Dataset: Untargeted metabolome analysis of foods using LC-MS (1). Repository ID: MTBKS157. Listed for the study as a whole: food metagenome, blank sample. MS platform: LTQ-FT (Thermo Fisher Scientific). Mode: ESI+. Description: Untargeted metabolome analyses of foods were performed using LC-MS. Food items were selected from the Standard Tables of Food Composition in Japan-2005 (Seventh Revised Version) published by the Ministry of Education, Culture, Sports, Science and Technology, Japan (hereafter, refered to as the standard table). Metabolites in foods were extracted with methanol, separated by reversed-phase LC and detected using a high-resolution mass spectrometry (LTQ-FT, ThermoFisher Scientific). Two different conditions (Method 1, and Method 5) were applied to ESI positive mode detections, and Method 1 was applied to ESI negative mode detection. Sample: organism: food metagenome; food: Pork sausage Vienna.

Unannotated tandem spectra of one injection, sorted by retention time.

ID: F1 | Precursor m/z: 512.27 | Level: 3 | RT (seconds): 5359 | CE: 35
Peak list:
276.9641 (15); 310.2194 (6); 359.3155 (5)
364.3993 (21); 381.3467 (10); 383.2583 (10)
385.2290 (6); 390.1984 (24); 397.2464 (6)
399.2926 (45); 409.1821 (9); 427.2624 (100)
484.3519 (29); 494.3813 (14)

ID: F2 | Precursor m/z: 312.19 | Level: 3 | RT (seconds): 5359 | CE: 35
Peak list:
112.0385 (11); 199.0150 (1); 227.1016 (100)
228.9854 (2)

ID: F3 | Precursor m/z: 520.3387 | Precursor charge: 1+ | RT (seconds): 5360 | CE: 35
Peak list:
184.0688 (16); 502.4088 (100)

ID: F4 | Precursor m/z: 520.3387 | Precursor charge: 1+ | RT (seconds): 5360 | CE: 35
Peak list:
184.0585 (19); 185.0428 (1); 502.4414 (100)
503.4186 (41)

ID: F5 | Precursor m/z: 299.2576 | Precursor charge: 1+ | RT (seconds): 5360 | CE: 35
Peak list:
157.0069 (3); 165.1029 (34); 171.0777 (3)
183.1349 (3); 185.1052 (5); 197.0268 (8)
211.0398 (7); 225.1399 (5); 227.0471 (16)
245.2697 (8); 263.2038 (59); 281.1993 (100)
286.1394 (62); 287.2337 (9)

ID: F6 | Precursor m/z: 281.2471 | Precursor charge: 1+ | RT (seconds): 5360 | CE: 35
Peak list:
124.9154 (2); 153.0413 (2); 169.0367 (3)
170.9536 (3); 178.9408 (4); 183.1048 (5)
185.0604 (4); 193.1579 (2); 197.0424 (6)
207.0759 (2); 211.1349 (4); 225.2068 (6)
245.2122 (24); 263.1882 (100)

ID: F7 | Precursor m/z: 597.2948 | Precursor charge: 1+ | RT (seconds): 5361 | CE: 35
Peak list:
201.1763 (12); 227.0789 (28); 286.1603 (75)
287.2311 (10); 312.1827 (81); 313.2265 (19)
390.2319 (3); 399.1819 (5); 427.2820 (10)
428.2736 (4); 484.2472 (14); 485.4230 (3)
512.2444 (100); 513.3572 (36)

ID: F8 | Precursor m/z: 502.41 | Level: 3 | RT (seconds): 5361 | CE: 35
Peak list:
162.9933 (2); 307.3228 (1); 443.3176 (100)

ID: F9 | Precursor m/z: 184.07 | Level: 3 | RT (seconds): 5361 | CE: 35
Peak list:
59.8780 (8); 70.9942 (3); 85.9471 (100)
124.9156 (48)

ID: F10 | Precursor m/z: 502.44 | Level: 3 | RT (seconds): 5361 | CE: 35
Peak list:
162.8771 (2); 289.3402 (2); 307.4719 (2)
443.2590 (100); 444.4325 (32)

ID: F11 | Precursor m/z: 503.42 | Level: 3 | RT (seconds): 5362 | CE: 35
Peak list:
162.9335 (2); 163.9238 (2); 167.1454 (1)
180.9007 (3); 308.2519 (3); 318.9048 (1)
365.8495 (3); 443.2651 (13); 444.3980 (100)

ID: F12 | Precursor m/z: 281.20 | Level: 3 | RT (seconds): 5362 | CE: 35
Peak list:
152.8468 (3); 167.1937 (3); 179.1855 (6)
181.0995 (5); 185.1701 (6); 189.1243 (4)
193.1660 (4); 197.1460 (4); 199.1074 (9)
211.0766 (4); 221.2858 (5); 225.0943 (3)
245.2297 (9); 263.1716 (100)

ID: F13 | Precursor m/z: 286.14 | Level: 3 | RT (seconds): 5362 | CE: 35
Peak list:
135.0441 (1); 201.0786 (100)

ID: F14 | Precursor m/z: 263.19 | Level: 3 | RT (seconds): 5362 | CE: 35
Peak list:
95.0458 (2); 108.9843 (3); 120.9743 (3)
135.0606 (3); 147.0977 (2); 149.1444 (4)
161.1192 (2); 163.1275 (6); 165.0853 (2)
175.1219 (5); 177.0905 (2); 189.2021 (4)
191.1114 (2); 245.2455 (100)

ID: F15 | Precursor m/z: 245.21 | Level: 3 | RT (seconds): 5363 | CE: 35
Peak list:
90.9575 (8); 104.6866 (7); 123.2632 (27)
133.0756 (11); 134.9207 (11); 147.1167 (84)
149.1828 (26); 151.2127 (11); 161.1010 (100)
163.1091 (26); 175.0341 (72); 189.1367 (71)
203.0755 (68); 217.2697 (30)

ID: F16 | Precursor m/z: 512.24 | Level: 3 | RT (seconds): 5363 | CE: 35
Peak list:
277.1971 (10); 305.1446 (12); 357.1745 (6)
364.3516 (19); 373.3047 (11); 383.2848 (15)
385.1196 (13); 390.3136 (18); 399.2629 (56)
427.1740 (100); 429.1158 (6); 468.1970 (6)
484.3498 (20); 494.2478 (21)

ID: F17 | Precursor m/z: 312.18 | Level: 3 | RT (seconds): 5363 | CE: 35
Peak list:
111.9628 (7); 164.0651 (3); 209.0659 (3)
227.0570 (100)

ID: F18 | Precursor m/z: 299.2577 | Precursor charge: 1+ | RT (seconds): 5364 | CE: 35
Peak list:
165.0169 (16); 171.0096 (4); 183.0139 (4)
185.0675 (5); 197.0588 (4); 199.1438 (4)
211.0290 (7); 225.0893 (7); 227.0978 (7)
245.2325 (10); 263.2550 (58); 281.1365 (100)
286.1604 (42); 287.2740 (7)

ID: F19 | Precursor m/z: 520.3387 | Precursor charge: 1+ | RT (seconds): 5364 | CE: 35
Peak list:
183.9673 (16); 185.0219 (1); 502.4483 (100)
503.5064 (40)

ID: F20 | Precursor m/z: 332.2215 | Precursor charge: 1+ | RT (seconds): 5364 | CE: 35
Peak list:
134.9913 (26); 145.0426 (4); 175.0721 (5)
177.1248 (8); 210.1471 (44); 211.0483 (18)
227.0819 (6); 229.1125 (25); 241.0868 (92)
259.1798 (97); 300.2365 (6); 302.2462 (100)
314.2815 (10); 315.3385 (8)

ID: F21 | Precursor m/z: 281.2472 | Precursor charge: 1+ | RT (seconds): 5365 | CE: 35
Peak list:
138.9796 (2); 153.0018 (2); 157.0861 (2)
169.0545 (3); 171.1152 (3); 178.9943 (2)
183.0532 (5); 185.1008 (5); 197.1164 (7)
211.1097 (6); 221.2256 (4); 225.1271 (6)
245.2436 (19); 263.2142 (100)

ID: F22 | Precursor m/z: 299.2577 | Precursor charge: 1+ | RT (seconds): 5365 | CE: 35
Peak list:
173.0390 (3); 199.9961 (5); 200.9883 (4)
212.0632 (3); 227.1448 (27); 228.1393 (16)
246.1521 (4); 264.1196 (29); 268.8138 (4)
281.2693 (4); 282.1936 (44); 286.1843 (96)
287.1956 (100); 288.2562 (10)

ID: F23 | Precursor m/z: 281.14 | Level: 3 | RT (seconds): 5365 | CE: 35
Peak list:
111.1151 (3); 139.1597 (2); 150.9934 (3)
155.4059 (2); 165.0277 (2); 169.1036 (3)
185.0668 (3); 193.1321 (3); 197.0998 (2)
199.0929 (2); 225.2099 (2); 245.1230 (13)
253.3167 (5); 263.1876 (100)

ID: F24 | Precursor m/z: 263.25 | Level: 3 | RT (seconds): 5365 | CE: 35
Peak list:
80.9967 (2); 109.1393 (2); 133.0107 (2)
134.9379 (2); 136.9872 (2); 149.0428 (7)
161.1046 (3); 163.3600 (3); 165.0566 (5)
174.9247 (3); 175.5806 (2); 189.0539 (8)
203.1527 (2); 245.2140 (100)

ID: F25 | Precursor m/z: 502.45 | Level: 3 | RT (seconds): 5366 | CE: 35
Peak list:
175.1664 (1); 180.9799 (3); 307.2477 (2)
319.3117 (1); 443.2863 (100); 444.3993 (17)

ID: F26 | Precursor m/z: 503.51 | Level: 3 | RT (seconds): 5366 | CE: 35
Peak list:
163.9152 (2); 180.8427 (4); 187.0429 (1)
263.2213 (3); 308.3369 (1); 443.2896 (12)
444.3634 (100)

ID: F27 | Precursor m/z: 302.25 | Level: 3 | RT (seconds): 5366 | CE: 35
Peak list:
133.0473 (4); 140.3217 (4); 144.9128 (15)
156.0871 (23); 170.2262 (18); 211.1710 (38)
229.1340 (100); 271.2717 (3); 284.2976 (10)

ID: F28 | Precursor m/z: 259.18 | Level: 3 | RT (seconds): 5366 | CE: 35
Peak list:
91.0110 (1); 161.0461 (5); 172.9947 (2)
175.1768 (12); 183.1619 (5); 185.0342 (3)
187.2111 (1); 203.0546 (1); 211.0466 (5)
213.0458 (2); 214.9845 (1); 228.9442 (3)
241.1767 (100)

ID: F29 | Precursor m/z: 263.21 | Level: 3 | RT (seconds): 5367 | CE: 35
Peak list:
109.0639 (2); 121.0446 (2); 123.0566 (2)
135.1288 (3); 149.1826 (2); 161.0926 (4)
163.1233 (6); 165.1595 (6); 175.0225 (4)
189.1935 (3); 203.2093 (3); 205.2009 (2)
217.0305 (2); 245.2443 (100)

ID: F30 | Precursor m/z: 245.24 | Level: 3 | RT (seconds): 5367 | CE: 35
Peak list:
81.0098 (41); 105.0186 (17); 119.1928 (31)
120.7963 (33); 123.1287 (25); 132.9504 (42)
147.2367 (27); 149.1048 (47); 161.2455 (62)
162.9663 (44); 175.1871 (100); 177.1864 (16)
189.1051 (58); 203.1250 (62)

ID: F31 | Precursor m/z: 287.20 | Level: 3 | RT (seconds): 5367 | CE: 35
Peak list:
84.9420 (2); 136.1357 (2); 173.9955 (4)
201.0567 (41); 202.1119 (100); 231.5271 (6)

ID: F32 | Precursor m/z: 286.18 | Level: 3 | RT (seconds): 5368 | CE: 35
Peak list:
134.9496 (13); 165.0823 (2); 201.1042 (100)

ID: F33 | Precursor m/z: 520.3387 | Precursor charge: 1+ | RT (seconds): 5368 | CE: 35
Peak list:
183.9743 (18); 185.0793 (2); 502.4274 (100)
503.4514 (55)

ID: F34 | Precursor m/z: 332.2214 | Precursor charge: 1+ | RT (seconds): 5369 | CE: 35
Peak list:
134.9802 (17); 145.0721 (5); 156.1200 (5)
175.0992 (8); 177.0866 (9); 210.0902 (28)
211.1612 (13); 212.9930 (6); 229.0431 (32)
241.0891 (89); 259.0530 (82); 302.2776 (100)
314.2037 (20); 315.2814 (8)

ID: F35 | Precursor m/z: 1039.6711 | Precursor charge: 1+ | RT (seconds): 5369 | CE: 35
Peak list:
502.4230 (34); 520.3938 (100); 534.4744 (6)
623.4062 (13)

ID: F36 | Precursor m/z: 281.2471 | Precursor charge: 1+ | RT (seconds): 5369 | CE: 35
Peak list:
139.0406 (3); 153.0062 (2); 157.0463 (2)
170.9890 (4); 179.0906 (3); 183.1608 (4)
185.0888 (4); 197.0295 (7); 211.1272 (9)
221.1633 (4); 225.0879 (4); 239.2081 (2)
245.1675 (17); 263.1488 (100)

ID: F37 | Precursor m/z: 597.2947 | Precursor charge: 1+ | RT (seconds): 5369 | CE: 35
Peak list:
196.9903 (4); 200.9745 (9); 227.1365 (26)
286.1805 (71); 303.2189 (7); 312.1881 (85)
364.2664 (5); 390.2760 (5); 399.1064 (6)
427.1841 (12); 444.2830 (3); 468.4385 (3)
484.4111 (21); 512.3353 (100)

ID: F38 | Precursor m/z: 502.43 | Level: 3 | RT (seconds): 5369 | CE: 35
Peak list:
163.0073 (3); 263.2871 (1); 264.4269 (1)
307.3217 (3); 319.3697 (2); 443.3032 (100)
444.3610 (22)

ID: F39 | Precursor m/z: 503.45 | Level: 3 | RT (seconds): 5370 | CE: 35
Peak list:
149.1411 (1); 163.0268 (8); 164.0878 (2)
174.5635 (3); 180.7436 (2); 190.0063 (1)
263.1044 (1); 308.2193 (1); 443.5638 (21)
444.4301 (100)

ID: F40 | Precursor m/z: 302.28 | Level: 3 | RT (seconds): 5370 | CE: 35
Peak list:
132.7871 (4); 141.9150 (6); 144.9432 (6)
156.2051 (2); 170.0621 (26); 200.9642 (8)
211.1234 (27); 229.1153 (100); 284.2539 (13)

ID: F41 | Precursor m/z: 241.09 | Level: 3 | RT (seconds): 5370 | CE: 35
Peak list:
105.0927 (4); 120.4817 (2); 161.0421 (17)
173.1259 (24); 175.0503 (27); 185.0423 (14)
193.4347 (5); 197.1183 (8); 198.6681 (18)
209.1670 (18); 211.1199 (100); 213.0505 (8)
223.1972 (3); 225.9473 (4)

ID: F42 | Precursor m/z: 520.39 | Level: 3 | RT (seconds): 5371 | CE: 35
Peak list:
184.0681 (19); 502.5073 (100)

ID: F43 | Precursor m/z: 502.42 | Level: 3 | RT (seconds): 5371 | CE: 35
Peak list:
263.3947 (4); 319.4032 (8); 443.3760 (100)

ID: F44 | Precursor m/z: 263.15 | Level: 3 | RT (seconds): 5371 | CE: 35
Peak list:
94.9107 (6); 96.7507 (4); 123.1226 (4)
135.0575 (3); 136.9832 (4); 147.0370 (3)
161.1119 (14); 162.9757 (4); 164.9357 (8)
175.0939 (4); 179.0261 (5); 205.2049 (5)
217.3341 (4); 245.2493 (100)

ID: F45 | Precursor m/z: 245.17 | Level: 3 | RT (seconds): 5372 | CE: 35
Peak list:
105.0625 (15); 107.1142 (15); 118.9493 (14)
121.0637 (33); 133.0323 (100); 135.1169 (11)
136.9353 (15); 147.0681 (24); 149.1634 (17)
161.0499 (85); 163.1806 (78); 175.0995 (64)
189.1878 (91); 217.0923 (36)

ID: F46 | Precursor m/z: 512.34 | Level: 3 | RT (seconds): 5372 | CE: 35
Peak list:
227.3162 (14); 249.0257 (14); 277.1568 (20)
304.9955 (19); 340.3829 (14); 359.3185 (8)
364.1484 (15); 383.2448 (20); 390.2592 (31)
399.2195 (52); 409.1888 (17); 427.1926 (100)
484.4689 (17); 494.3165 (36)

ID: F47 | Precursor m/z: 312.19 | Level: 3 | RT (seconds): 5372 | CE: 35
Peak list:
111.7366 (4); 161.0814 (1); 163.9200 (3)
199.2150 (1); 227.0458 (100)

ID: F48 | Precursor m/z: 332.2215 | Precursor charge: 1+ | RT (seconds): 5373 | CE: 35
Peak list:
135.0056 (28); 145.0776 (8); 175.1429 (7)
177.0189 (9); 210.1104 (37); 211.1820 (14)
227.1946 (7); 229.0901 (28); 241.1515 (72)
259.2409 (71); 278.9696 (5); 302.3177 (100)
314.2976 (14); 315.2358 (9)

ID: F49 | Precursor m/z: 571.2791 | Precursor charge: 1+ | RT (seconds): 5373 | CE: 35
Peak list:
165.9946 (24); 184.0637 (1); 192.0731 (2)
201.1051 (3); 286.2599 (5); 338.2819 (3)
401.1653 (2); 458.2649 (5); 468.3252 (2)
485.4902 (16); 486.2056 (100); 552.4570 (4)
553.3701 (2)

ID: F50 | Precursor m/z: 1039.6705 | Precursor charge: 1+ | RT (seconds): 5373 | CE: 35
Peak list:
443.4588 (2); 502.4577 (33); 520.3273 (100)
534.3788 (7); 623.5786 (10); 980.6886 (1)

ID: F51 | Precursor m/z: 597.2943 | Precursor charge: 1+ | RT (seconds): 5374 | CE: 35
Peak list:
201.0776 (7); 227.0902 (19); 277.1920 (3)
286.1696 (43); 303.3273 (8); 312.2220 (59)
390.3356 (3); 399.2339 (5); 427.3030 (11)
444.2823 (4); 468.4495 (3); 484.2898 (19)
494.3181 (4); 512.2337 (100)

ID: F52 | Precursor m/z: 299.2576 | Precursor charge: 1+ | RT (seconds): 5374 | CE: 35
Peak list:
169.2018 (5); 178.9560 (5); 183.9850 (5)
197.9753 (6); 212.2187 (5); 227.1725 (9)
228.1491 (5); 229.1437 (6); 246.2497 (9)
264.2863 (58); 282.2308 (91); 286.2740 (100)
287.2859 (66); 288.2635 (5)

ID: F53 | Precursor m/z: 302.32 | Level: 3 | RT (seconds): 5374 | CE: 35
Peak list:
99.8321 (2); 130.9706 (3); 133.2527 (8)
145.2208 (16); 156.1779 (7); 163.1433 (3)
187.0605 (4); 193.0998 (4); 200.9280 (27)
211.2048 (59); 229.0519 (100); 284.5486 (2)

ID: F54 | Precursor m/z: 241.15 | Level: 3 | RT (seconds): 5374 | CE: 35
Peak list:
114.5054 (4); 134.8497 (4); 143.0985 (4)
161.0399 (11); 173.1253 (32); 174.9763 (4)
182.9810 (51); 185.0882 (34); 197.2395 (4)
199.1580 (21); 209.2450 (7); 211.1535 (100)
213.2669 (34); 223.1885 (17)

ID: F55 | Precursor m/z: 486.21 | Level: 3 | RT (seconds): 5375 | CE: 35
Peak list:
166.0210 (74); 201.0887 (5); 286.0416 (5)
319.2811 (24); 336.1906 (4); 338.2485 (7)
343.1653 (4); 359.1527 (4); 364.4691 (6)
373.1844 (21); 383.1872 (10); 401.0967 (100)
458.2472 (7); 468.2330 (22)

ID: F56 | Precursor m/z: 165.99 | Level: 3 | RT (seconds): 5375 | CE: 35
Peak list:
68.8803 (7); 97.8202 (2); 109.9373 (100)
124.1622 (15); 137.9858 (8)

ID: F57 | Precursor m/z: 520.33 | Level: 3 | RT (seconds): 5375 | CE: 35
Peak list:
183.9847 (20); 381.3539 (4); 443.2542 (1)
502.4579 (100)

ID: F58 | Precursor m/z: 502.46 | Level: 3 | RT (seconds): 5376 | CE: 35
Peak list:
173.0533 (3); 181.0419 (9); 227.2378 (3)
245.1752 (1); 307.3504 (2); 443.2774 (100)
443.9650 (6)

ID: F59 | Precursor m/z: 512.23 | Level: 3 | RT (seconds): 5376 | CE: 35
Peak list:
351.2363 (10); 352.3608 (16); 357.0954 (6)
358.9886 (6); 364.2438 (10); 372.0657 (10)
385.3130 (12); 390.2336 (18); 399.1932 (38)
427.0795 (100); 442.2549 (7); 468.3060 (15)
484.3182 (28); 494.2282 (25)

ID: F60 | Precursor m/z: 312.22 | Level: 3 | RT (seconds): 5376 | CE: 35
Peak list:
112.0296 (4); 161.0074 (1); 196.9858 (8)
227.1261 (100)
